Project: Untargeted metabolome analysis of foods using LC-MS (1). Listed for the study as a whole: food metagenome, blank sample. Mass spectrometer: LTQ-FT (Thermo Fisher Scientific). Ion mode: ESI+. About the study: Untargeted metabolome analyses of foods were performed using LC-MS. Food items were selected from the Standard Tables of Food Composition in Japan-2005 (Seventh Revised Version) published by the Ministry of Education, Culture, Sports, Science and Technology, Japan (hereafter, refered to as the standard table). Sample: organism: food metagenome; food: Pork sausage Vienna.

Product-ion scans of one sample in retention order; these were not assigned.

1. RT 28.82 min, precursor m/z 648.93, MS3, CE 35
        Product m/z  relative abundance
           591.5438                 100
           639.6188                  15
           412.4780                  14
           592.4780                   9
           368.2798                   7
           394.5218                   5
           594.7280                   3
           598.4637                   3

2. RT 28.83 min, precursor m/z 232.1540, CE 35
        Product m/z  relative abundance
           172.9305                 100
            84.8718                  32
           154.8497                   2
           215.0906                   2

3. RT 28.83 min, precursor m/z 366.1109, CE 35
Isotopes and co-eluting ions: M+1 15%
        Product m/z  relative abundance
           349.0644                 100
           160.0052                   2
           357.0791                   1

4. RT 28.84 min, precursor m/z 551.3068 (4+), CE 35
        Product m/z  relative abundance
           591.6791                 100
           647.7401                  24
           648.9414                  22
           542.5884                  20
           511.9343                  19
           615.3569                  18
          1935.7257                  12
           431.1574                  12
           413.1296                  12
           446.2523                  12
           519.3252                   9
          1990.1482                   9
           652.3000                   7
          1945.9045                   7
           432.1835                   7
          1944.5880                   7
          1963.1584                   6
           514.8702                   6
           410.8059                   6
           686.3786                   5
           592.6735                   4
          1995.9840                   4
          1803.9930                   4
          1991.6605                   4
           719.0335                   3
           683.0167                   3
           691.9000                   3
           612.2389                   2

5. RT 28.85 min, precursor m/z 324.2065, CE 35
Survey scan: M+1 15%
        Product m/z  relative abundance
           268.2111                 100
           211.9482                   2
           306.2367                   1

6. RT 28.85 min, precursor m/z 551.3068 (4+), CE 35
        Product m/z  relative abundance
           591.6008                 100
          1906.5609                 100
          1991.3655                  40
           648.9318                  24
           511.8255                  21
           647.6601                  19
           413.1737                  18
           431.2169                  17
           542.5609                  14
          1895.4047                  12
           446.1688                  11
          1949.1996                  11
           519.1927                  11
           652.3019                   9
           410.8015                   9
          1872.8839                   8
           683.2003                   8
           615.2965                   8
           512.8179                   7
           514.7811                   6
          1973.4076                   6
           767.0910                   6
           535.6229                   5
           432.1238                   5
           719.1459                   5
           537.9341                   4
           611.2972                   4
           767.7075                   4

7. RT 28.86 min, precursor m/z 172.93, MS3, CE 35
        Product m/z  relative abundance
            84.8462                 100
           154.7636                   8
            85.7940                   2
            71.1012                   1

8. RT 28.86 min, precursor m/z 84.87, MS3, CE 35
        Product m/z  relative abundance
            62.6517                 100

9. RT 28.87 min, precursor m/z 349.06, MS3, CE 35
        Product m/z  relative abundance
           208.0095                 100
           305.0644                  34
           234.0995                  31
           210.9552                  31
           331.1187                  27
           113.9054                  25
           255.1220                  13
           321.1017                  12
           303.2252                  12
           216.0884                   9
           277.1833                   8
           185.1609                   6
           168.0229                   5
           322.2527                   4
           304.2447                   4
           192.9547                   3
           215.1586                   3
           332.2286                   3
           306.2152                   3
           259.9806                   3
           237.0836                   2
           316.1418                   2
           159.9726                   1
           263.3111                   1
           226.9767                   1
           291.1424                   1
           262.0614                   1

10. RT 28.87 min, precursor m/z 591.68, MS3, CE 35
        Product m/z  relative abundance
           535.7286                 100
           239.9969                  88
           543.1006                  48
           587.1707                  24

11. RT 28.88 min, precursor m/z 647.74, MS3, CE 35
        Product m/z  relative abundance
           639.0815                 100
           564.0535                  87
           565.4608                  60
           426.4110                  56
           554.8928                  44
           345.0034                  28
           466.1341                  22
           534.9311                  15
           574.7318                  14
           490.8242                  14
           581.3571                  13

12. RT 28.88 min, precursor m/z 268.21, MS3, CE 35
        Product m/z  relative abundance
           212.0796                 100
           252.3259                   9
           184.0876                   5
           120.0191                   3
           240.2279                   1

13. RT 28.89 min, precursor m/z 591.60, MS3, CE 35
        Product m/z  relative abundance
           512.1962                 100
           351.5380                  53
           535.5584                  37
           240.2200                  27
           543.0800                  22
           342.4738                  12

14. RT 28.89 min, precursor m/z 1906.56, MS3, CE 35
        Product m/z  relative abundance
          1779.8298                 100
          1903.9481                  23
          1886.9846                  13
          1878.4889                  11
          1863.1183                   7
          1866.3356                   6
          1372.4043                   6
          1883.5209                   5
          1803.6581                   5
          1747.6449                   5
          1881.8419                   4
          1871.0593                   4
          1872.0813                   3
          1906.5563                   3
           673.7962                   2
          1750.8967                   2
          1846.0186                   1
          1718.9467                   1
          1753.6162                   1
          1901.0588                   1
          1741.2498                   1
          1734.9858                   1
           557.3564                   1

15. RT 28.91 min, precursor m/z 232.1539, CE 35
        Product m/z  relative abundance
           172.9753                 100
            84.9151                  28
           144.0192                   4
           154.8355                   3

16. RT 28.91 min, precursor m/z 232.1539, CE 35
        Product m/z  relative abundance
           215.1349                 100
           187.0535                  45
           131.9454                  14
           174.0831                  12
           191.8587                   6
            73.9316                   6
           172.9832                   6
            85.0049                   5
            85.9442                   3
           217.8549                   1

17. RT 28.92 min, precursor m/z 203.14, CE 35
        Product m/z  relative abundance
           131.9522                 100
           184.9658                  50
           156.9570                  48
           174.9336                   4

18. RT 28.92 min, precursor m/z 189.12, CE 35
        Product m/z  relative abundance
           143.0394                 100
           170.9694                  99
           132.0133                  19

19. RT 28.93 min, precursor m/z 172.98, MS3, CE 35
        Product m/z  relative abundance
            84.8328                 100
           155.0182                  10
           154.3851                   6
            70.8378                   4
           153.6218                   2
            85.4648                   1

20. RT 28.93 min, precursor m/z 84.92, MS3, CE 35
        Product m/z  relative abundance
            78.3515                 100

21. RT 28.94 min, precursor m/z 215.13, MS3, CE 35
        Product m/z  relative abundance
           187.0668                 100
           197.0010                  24
           169.2016                  14
           131.9857                  10
           172.1217                   6
           176.5249                   5
           125.1615                   2
           141.2260                   1

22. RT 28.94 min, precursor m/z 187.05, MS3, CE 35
        Product m/z  relative abundance
           143.0985                 100
           100.9063                  74
            86.0242                  28
           142.1909                  25
           125.5744                  18
            83.9545                  10
           152.1120                   9
           168.8814                   7
           126.1916                   6
            73.9103                   2
           131.0017                   2

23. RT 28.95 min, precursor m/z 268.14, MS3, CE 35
        Product m/z  relative abundance
           212.0927                 100
           252.0955                   4
           166.1106                   1
           184.1019                   1

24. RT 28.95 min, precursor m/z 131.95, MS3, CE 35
        Product m/z  relative abundance
            85.9754                 100

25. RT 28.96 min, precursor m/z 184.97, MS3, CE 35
        Product m/z  relative abundance
           157.0133                 100

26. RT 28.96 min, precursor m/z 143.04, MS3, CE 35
        Product m/z  relative abundance
            85.9130                 100
            74.8939                   1

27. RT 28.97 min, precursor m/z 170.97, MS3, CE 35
        Product m/z  relative abundance
           142.9989                 100

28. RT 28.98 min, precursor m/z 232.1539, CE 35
        Product m/z  relative abundance
           173.0371                 100
            84.9267                  34
           144.0074                   3

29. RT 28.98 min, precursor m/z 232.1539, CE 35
        Product m/z  relative abundance
           215.0542                 100
           187.0892                  44
           132.0443                  14
           173.9684                  10
           173.0597                   3
           169.0356                   1

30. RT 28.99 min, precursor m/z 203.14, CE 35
        Product m/z  relative abundance
           131.9878                 100
           184.9372                  55
           156.9779                  52
           174.8566                   3

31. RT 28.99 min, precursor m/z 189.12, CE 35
        Product m/z  relative abundance
           142.9725                 100
           170.9646                  98
           132.0564                  19

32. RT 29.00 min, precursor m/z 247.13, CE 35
        Product m/z  relative abundance
           229.0339                 100
           201.0328                  51
           210.8451                  34
           211.9844                   7
           183.0090                   5
           230.0206                   4
           187.1590                   3
           210.2228                   2
           131.8562                   2
           136.8200                   1
           218.9838                   1

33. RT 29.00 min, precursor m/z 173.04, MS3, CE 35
        Product m/z  relative abundance
            84.8571                 100
           154.6833                  15

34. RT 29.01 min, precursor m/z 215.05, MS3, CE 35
        Product m/z  relative abundance
           187.1047                 100
           131.9666                   8
           169.1918                   8
           196.9919                   7
           171.9706                   4
           153.0571                   1
           144.7650                   1

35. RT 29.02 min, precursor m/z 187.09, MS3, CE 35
        Product m/z  relative abundance
           142.8654                 100
           101.0110                  56
            86.0090                  18
           169.0838                  12
            83.8310                   5
            87.0279                   3
            97.7933                   2
           125.9814                   2
           144.8973                   2

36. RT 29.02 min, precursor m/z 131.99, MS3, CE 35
        Product m/z  relative abundance
            85.9811                 100

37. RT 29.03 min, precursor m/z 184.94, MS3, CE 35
        Product m/z  relative abundance
           157.0418                 100
           138.4237                   6
           141.0599                   5

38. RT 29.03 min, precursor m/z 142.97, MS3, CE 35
        Product m/z  relative abundance
            85.8839                 100
            74.8905                   3
            86.9316                   1
           115.8065                   1

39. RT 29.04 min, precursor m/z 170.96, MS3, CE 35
        Product m/z  relative abundance
           143.0173                 100

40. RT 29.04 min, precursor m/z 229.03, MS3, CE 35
        Product m/z  relative abundance
           210.8676                 100
           212.0799                  50
           201.0036                  28
           182.9819                  22
           187.1842                  12
           131.0587                   6
           168.9908                   5
           172.9546                   4
           114.8469                   2

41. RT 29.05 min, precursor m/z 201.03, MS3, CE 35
        Product m/z  relative abundance
           183.0091                 100
           138.0079                  35
           184.1776                  23
           156.0470                  17
            86.1287                  15
           141.0741                  12
           142.0868                   5
           133.0331                   5
            84.1305                   3
           165.6157                   2
           170.9720                   1
            91.0401                   1

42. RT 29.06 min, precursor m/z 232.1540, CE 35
        Product m/z  relative abundance
           215.0614                 100
           187.0861                  47
           132.0469                  17
           173.9788                  11
           191.8785                   8
           172.8795                   4
            84.9594                   3
            85.9769                   3
           197.0792                   1

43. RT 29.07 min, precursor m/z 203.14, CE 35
        Product m/z  relative abundance
           132.0593                 100
           157.0517                  55
           184.9535                  54
           174.8592                   4
            86.0020                   1

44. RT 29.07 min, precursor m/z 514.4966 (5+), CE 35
        Product m/z  relative abundance
          1974.7460                 100
           576.7419                  94
           523.7343                  43
           492.5059                  40
          1991.7062                  32
          1922.3285                  15
           501.4724                  12
           667.5662                   6
           735.5511                   6
          1929.3376                   6
          1994.1110                   6
           249.1234                   5
           612.4524                   5
          1945.1793                   4
          1986.5739                   3
           668.1912                   3
           618.8070                   3
           552.3881                   3
          1992.9700                   3
           406.7458                   3
           493.6060                   2
           461.8270                   2
          1955.6832                   2
           491.2351                   2
           489.3760                   2
           235.1558                   2
          1988.3269                   2
           577.8226                   2

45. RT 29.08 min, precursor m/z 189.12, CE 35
        Product m/z  relative abundance
           171.0006                 100
           142.9794                  96
           131.9985                  18

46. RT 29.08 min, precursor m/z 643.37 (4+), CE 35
        Product m/z  relative abundance
           768.4809                 100
          1971.2371                  69
          1922.9025                  40
          1993.2745                  37
          1909.2201                  28
          1982.8563                  28
          1974.4630                  26
          1982.2089                  23
          1969.4640                  21
          1917.2889                  18
          1955.5128                  17
           769.3643                  15
          1914.8573                  12
           577.2214                  12
           523.4521                  12
          1919.1166                  11
           611.0255                  10
          1904.6788                   9
           571.8055                   9
           906.6231                   9
          1879.5432                   9
          1958.1365                   9
          1980.0417                   8
           625.4628                   8
           612.6459                   7
           983.5801                   7
          1940.3676                   7
          1895.2423                   7

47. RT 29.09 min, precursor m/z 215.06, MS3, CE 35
        Product m/z  relative abundance
           187.0737                 100
           197.0991                  15
           132.0512                  10
           153.5571                   5
           169.1208                   4
           171.9509                   3
           149.7550                   3

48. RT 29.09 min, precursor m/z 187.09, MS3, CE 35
        Product m/z  relative abundance
           143.0735                 100
           100.9566                  88
           142.0458                  54
            85.9782                  23
           169.2292                  22
            97.9307                   5
            73.8689                   5
            57.9820                   4
           126.0022                   4
           170.0389                   1

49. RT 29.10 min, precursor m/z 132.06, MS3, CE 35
        Product m/z  relative abundance
            86.0469                 100
            57.7611                   3

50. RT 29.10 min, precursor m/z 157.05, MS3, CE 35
        Product m/z  relative abundance
            86.0646                 100
           139.1989                   3

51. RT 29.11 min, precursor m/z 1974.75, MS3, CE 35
        Product m/z  relative abundance
          1966.4783                 100
          1953.7710                  18
          1956.1682                   7
          1964.9797                   7
          1971.5720                   5
          1908.5894                   5
          1969.5540                   4
          1922.2031                   4
          1919.2000                   3
          1739.6289                   2
          1802.1465                   2
          1767.5513                   2
          1968.1272                   2
          1925.4424                   2
          1809.6194                   1
          1944.4465                   1
